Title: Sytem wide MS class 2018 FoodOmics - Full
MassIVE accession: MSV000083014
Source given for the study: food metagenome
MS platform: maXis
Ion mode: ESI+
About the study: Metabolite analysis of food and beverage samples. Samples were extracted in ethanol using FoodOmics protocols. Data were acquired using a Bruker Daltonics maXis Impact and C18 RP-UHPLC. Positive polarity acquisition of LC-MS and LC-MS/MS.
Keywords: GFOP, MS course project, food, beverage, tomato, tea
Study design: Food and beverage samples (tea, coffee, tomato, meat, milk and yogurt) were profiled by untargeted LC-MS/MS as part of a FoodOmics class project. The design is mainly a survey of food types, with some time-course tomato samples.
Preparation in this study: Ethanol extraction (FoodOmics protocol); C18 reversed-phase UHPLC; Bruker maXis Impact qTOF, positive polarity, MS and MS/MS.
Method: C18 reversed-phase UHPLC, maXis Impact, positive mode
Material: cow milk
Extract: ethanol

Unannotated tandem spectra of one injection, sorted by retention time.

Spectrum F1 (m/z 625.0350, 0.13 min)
> 10 %: m/z 540.006,622.029,623.032
≤ 10 %: m/z 477.989,558.017

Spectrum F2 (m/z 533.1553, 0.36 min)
> 10 %: m/z 191.038,195.088,200.042,263.059,272.066,279.041,281.070,321.049,344.085,353.090,362.097,381.071
≤ 10 %: m/z 91.039,170.032,182.034,209.050,242.055,254.061,261.034,282.073,332.086,363.099,423.074

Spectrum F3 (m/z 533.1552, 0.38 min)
> 10 %: m/z 182.035,191.038,195.089,200.043,263.060,272.064,279.040,281.069,321.054,353.091,362.096
≤ 10 %: m/z 146.023,155.029,261.030,332.087,344.087,354.094,363.099,381.073

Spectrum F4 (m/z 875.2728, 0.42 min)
> 10 %: m/z 362.095,533.155
≤ 10 %: m/z 353.088,363.100,533.650

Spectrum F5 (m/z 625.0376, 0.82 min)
> 10 %: m/z 540.006,622.029,623.031
≤ 10 %: m/z 477.989,558.017

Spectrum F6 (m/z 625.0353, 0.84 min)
> 10 %: m/z 540.006,622.029,623.032
≤ 10 %: m/z 475.993,477.988,558.016

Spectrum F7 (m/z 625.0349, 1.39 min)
> 10 %: m/z 540.005,622.029,623.032
≤ 10 %: m/z 477.989,558.016

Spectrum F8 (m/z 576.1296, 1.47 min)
> 10 %: m/z 105.033,174.022,180.065,192.033,210.043,218.012,228.053,236.023,254.033,272.044,327.103,345.112,371.087,397.072,415.081,416.085
≤ 10 %: m/z 211.043,237.025,255.037,309.091,346.103,353.074,354.080,398.071,453.035,510.055

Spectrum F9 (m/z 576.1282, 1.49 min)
> 10 %: m/z 105.034,192.032,210.043,218.011,228.054,236.021,254.033,255.036,272.042,327.099,345.111,353.082,371.092,397.071,415.079,416.086
≤ 10 %: m/z 174.023,180.067,211.045,237.022,296.040,309.094,328.101,346.112,358.051,398.075,471.036,510.054

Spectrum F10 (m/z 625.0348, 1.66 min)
> 10 %: m/z 540.006,622.029,623.032
≤ 10 %: m/z 477.989,558.016

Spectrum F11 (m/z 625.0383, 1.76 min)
> 10 %: m/z 540.007,622.029,623.033
≤ 10 %: m/z 477.989,558.018

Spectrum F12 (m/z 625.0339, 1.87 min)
> 10 %: m/z 540.006,622.029,623.032
≤ 10 %: m/z 477.989,558.017

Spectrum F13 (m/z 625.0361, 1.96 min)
> 10 %: m/z 540.006,622.029,623.032
≤ 10 %: m/z 475.993,477.989,558.016

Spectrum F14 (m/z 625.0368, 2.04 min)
> 10 %: m/z 540.006,622.029,623.032
≤ 10 %: m/z 477.989,558.016

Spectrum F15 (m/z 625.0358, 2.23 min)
> 10 %: m/z 540.007,622.029,623.032
≤ 10 %: m/z 477.989,558.015

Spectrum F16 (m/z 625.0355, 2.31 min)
> 10 %: m/z 540.005,622.029,623.032
≤ 10 %: m/z 477.989,558.017

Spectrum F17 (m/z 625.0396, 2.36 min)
> 10 %: m/z 540.006,622.029,623.032
≤ 10 %: m/z 477.989,558.016

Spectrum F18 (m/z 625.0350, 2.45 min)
> 10 %: m/z 540.005,622.029,623.032
≤ 10 %: m/z 477.989,558.016

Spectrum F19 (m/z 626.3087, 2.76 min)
> 10 %: m/z 541.008,623.032,624.033
≤ 10 %: m/z 477.996,478.989,540.005,542.005,559.019,622.031

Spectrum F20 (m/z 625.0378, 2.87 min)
> 10 %: m/z 540.006,622.029,623.032
≤ 10 %: m/z 477.989,558.016

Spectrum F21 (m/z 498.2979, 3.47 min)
> 10 %: m/z 70.066,129.102,130.047,147.076,227.101,244.129,245.130,326.184,425.253,426.238
≤ 10 %: m/z 169.130,170.091,181.131,198.085,199.082,216.099,216.136,297.194,327.162,398.244,443.258

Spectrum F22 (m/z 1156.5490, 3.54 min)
> 10 %: m/z 832.366,1156.550
≤ 10 %: m/z 325.185,355.200,422.247,479.258,833.363,1043.440

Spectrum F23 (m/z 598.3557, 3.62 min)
> 10 %: m/z 147.076,244.128,245.130
≤ 10 %: m/z 86.098,101.072,227.097,310.220,311.174,329.184,385.272,416.215,427.260,531.297,544.309

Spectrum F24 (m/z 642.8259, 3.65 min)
> 10 %: m/z 155.081,302.133,303.138
≤ 10 %: m/z 70.066,127.087,148.062,205.082,228.132,284.120,401.201,483.251,528.276,529.286,629.323,630.328,640.296

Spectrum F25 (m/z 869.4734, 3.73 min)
> 10 %: m/z 226.118,355.161,356.163,357.176,372.188,426.238,454.229,455.234,474.253,525.267,539.309,567.314,568.322,596.336,624.337,625.339,699.366,700.372,737.422,738.426,869.471
≤ 10 %: m/z 229.118,246.148,396.222,437.203,497.274,526.269,682.345

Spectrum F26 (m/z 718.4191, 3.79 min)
> 10 %: m/z 147.076,169.133,185.164,197.128,213.160,244.129,245.132,310.212,354.214,425.253,504.245,514.281,514.783,524.319,612.345,612.844
≤ 10 %: m/z 198.128,226.117,227.103,233.128,356.195,407.190,409.284,496.324,505.247,515.285,525.327,621.372

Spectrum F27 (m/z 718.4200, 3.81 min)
> 10 %: m/z 147.075,169.133,185.163,197.127,213.159,226.117,244.129,245.130,310.210,354.212,425.251,504.242,514.285,514.783,524.321,612.339,612.841
≤ 10 %: m/z 198.128,227.103,233.129,261.123,311.216,356.194,505.247,525.322,613.349,621.373,623.391

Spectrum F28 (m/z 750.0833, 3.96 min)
> 10 %: m/z 198.123,226.118,355.161,426.230,454.229,525.267,568.299,585.325,624.335
≤ 10 %: m/z 115.086,143.117,243.146,258.109,268.163,327.168,339.172,355.104,356.169,357.175,372.187,412.182,437.207,455.231,488.265,497.271,567.313,596.338

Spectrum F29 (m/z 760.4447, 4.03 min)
> 10 %: m/z 147.076,169.132,185.164,213.157,244.129,245.133,354.212,514.284,524.321
≤ 10 %: m/z 86.098,130.050,173.132,198.124,216.097,216.130,226.121,227.100,243.143,261.119,282.177,300.198,355.217,395.264,407.191,425.250,504.251,525.326,530.293

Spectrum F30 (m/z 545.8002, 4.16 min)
> 10 %: m/z 70.067,120.080,129.102,141.102,143.117,147.113,169.097,171.112,199.107,204.133,217.132,218.135,227.102,228.105,245.127,326.171,327.175,338.687,351.203,352.205,374.169,445.243,450.270,460.750,461.251,473.240
≤ 10 %: m/z 72.082,339.190

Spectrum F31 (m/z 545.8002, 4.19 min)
> 10 %: m/z 70.066,120.080,129.102,143.117,147.112,169.097,171.112,199.107,204.134,217.132,218.135,227.102,228.105,245.128,326.170,327.176,338.687,351.202,374.169,445.245,450.269,460.748,473.238
≤ 10 %: m/z 72.083,246.131,298.176,352.208,461.250

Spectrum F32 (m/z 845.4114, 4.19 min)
> 10 %: m/z 183.148,188.069,205.099,211.144,268.165,318.180,415.234,416.238,845.410
≤ 10 %: m/z 159.090,184.154,212.146,484.238,546.271,598.284,600.298,612.797,621.801,624.801,629.291,678.343,686.826,705.857,732.312,743.864,744.373,814.358,836.405

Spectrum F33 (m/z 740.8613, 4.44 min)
> 10 %: m/z 185.092,217.133,226.154,233.095,245.127,263.139,264.142,326.171,389.217,611.323,714.389
≤ 10 %: m/z 129.102,166.086,167.081,181.095,209.093,218.136,261.091,358.148,365.702,392.177,489.235,585.341,588.300,610.822,633.338,634.343,715.385

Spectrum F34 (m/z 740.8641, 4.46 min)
> 10 %: m/z 167.080,185.091,217.132,226.154,233.096,245.129,261.091,263.139,264.139,714.389
≤ 10 %: m/z 70.066,129.103,166.085,169.134,197.129,209.092,218.136,265.143,326.176,361.223,389.217,470.282,489.234,505.210,610.818,611.319,633.341,715.378

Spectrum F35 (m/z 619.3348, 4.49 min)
> 10 %: m/z 120.080,141.101,169.097,199.107,204.133,217.133,219.148,220.151,227.102,245.127,247.143,326.171,351.203,450.271,460.748,473.241,477.989,540.006,558.016
≤ 10 %: m/z 121.084,248.147,318.181,374.172,445.243,461.250,471.224,475.992,496.267

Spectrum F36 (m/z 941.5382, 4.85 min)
> 10 %: m/z 136.075,169.133,181.096,183.149,197.127,211.144,231.170,258.107,275.101,292.128,293.131,310.211,324.228,421.171,422.173,441.306,615.871,616.376,617.291,730.379,730.954,731.456,825.955,826.454,882.498,882.995,883.500,941.538

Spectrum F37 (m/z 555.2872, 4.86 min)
> 10 %: m/z 103.054,120.080,169.096,199.106,217.132,219.147,223.106,227.102,245.129,247.145,326.167,471.223
≤ 10 %: m/z 121.085,136.074,141.099,201.120,218.136,220.151,224.109,246.130,248.149,298.174,316.163,318.177,349.193,374.171,472.226,542.259

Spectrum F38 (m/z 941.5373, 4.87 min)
> 10 %: m/z 136.075,169.133,181.096,183.147,197.129,211.143,231.171,258.107,264.134,275.102,292.128,293.131,310.211,421.172,422.176,441.307,559.325,615.875,617.294,730.378,730.951,731.453,825.953,826.454,826.951,882.497,883.000,941.538

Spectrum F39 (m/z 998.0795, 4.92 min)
> 10 %: m/z 101.071,136.075,169.132,197.126,211.144,230.113,231.170,249.159,258.107,277.154,292.129,405.212,406.216,421.172,441.306,506.263,534.256,535.258,730.383,730.953,843.463,844.458,882.496,882.999,883.496,939.036,939.534,998.079

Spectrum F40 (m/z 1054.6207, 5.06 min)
> 10 %: m/z 136.076,181.096,183.149,199.180,211.144,227.175,231.168,258.107,292.129,293.132,324.230,390.241,405.214,407.264,421.172,422.173,428.214,441.308,518.298,534.256,619.345,647.340,648.343,843.465,939.039,939.541,956.549,1054.622

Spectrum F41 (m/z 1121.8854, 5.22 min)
> 10 %: m/z 86.097,120.080,136.075,169.133,183.149,185.163,197.128,211.145,213.159,226.120,231.170,258.107,292.127,310.211,354.213,421.170,441.307,615.873,730.954,731.456,731.957,743.750,744.077,793.098,1008.549,1008.878,1009.539,1094.671

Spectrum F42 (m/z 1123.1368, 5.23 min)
> 10 %: m/z 120.080,136.075,169.133,185.164,197.127,211.144,213.160,231.171,258.108,292.129,310.212,421.170,441.306,615.870,730.952,731.457,731.955,743.744,744.079,744.412,793.105,830.797,868.158,1008.546,1008.883,1094.672,1115.116,1115.619

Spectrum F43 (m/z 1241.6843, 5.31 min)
> 10 %: m/z 211.144,233.128,268.166,441.308,649.325,649.824,723.358,730.955,731.454,734.375,734.876,779.398,779.897,807.907,808.409,808.910,864.450,864.949,865.450,920.986,921.497,1094.673,1095.681,1131.075,1131.575,1132.077,1151.691,1152.696

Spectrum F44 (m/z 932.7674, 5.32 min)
> 10 %: m/z 86.097,136.074,143.118,169.132,171.113,183.149,197.126,211.145,231.170,233.127,258.107,261.124,292.128,421.171,441.308,613.801,614.299,649.321,649.823,650.327,722.856,723.362,734.373,779.396,779.899,835.941,836.443,920.996

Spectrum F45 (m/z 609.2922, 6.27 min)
> 10 %: m/z 119.085,135.080,195.088,196.089,437.195
≤ 10 %: m/z 120.089,129.053,133.063,138.066,281.139,416.212

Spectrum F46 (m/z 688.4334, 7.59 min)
> 10 %: m/z 688.429
≤ 10 %: m/z 89.057,133.088,686.426

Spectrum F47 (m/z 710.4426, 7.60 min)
> 10 %: m/z 710.444

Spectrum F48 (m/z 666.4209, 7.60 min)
> 10 %: m/z 666.417
≤ 10 %: m/z 89.059,133.083,177.107,663.407

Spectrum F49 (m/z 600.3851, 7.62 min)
> 10 %: m/z 600.379
≤ 10 %: m/z 89.060,133.086,144.080,177.112,333.192,597.381,597.872

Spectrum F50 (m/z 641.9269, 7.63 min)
> 10 %: m/z 133.083,639.413

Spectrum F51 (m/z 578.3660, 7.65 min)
> 10 %: m/z 578.364
≤ 10 %: m/z 333.195,575.353
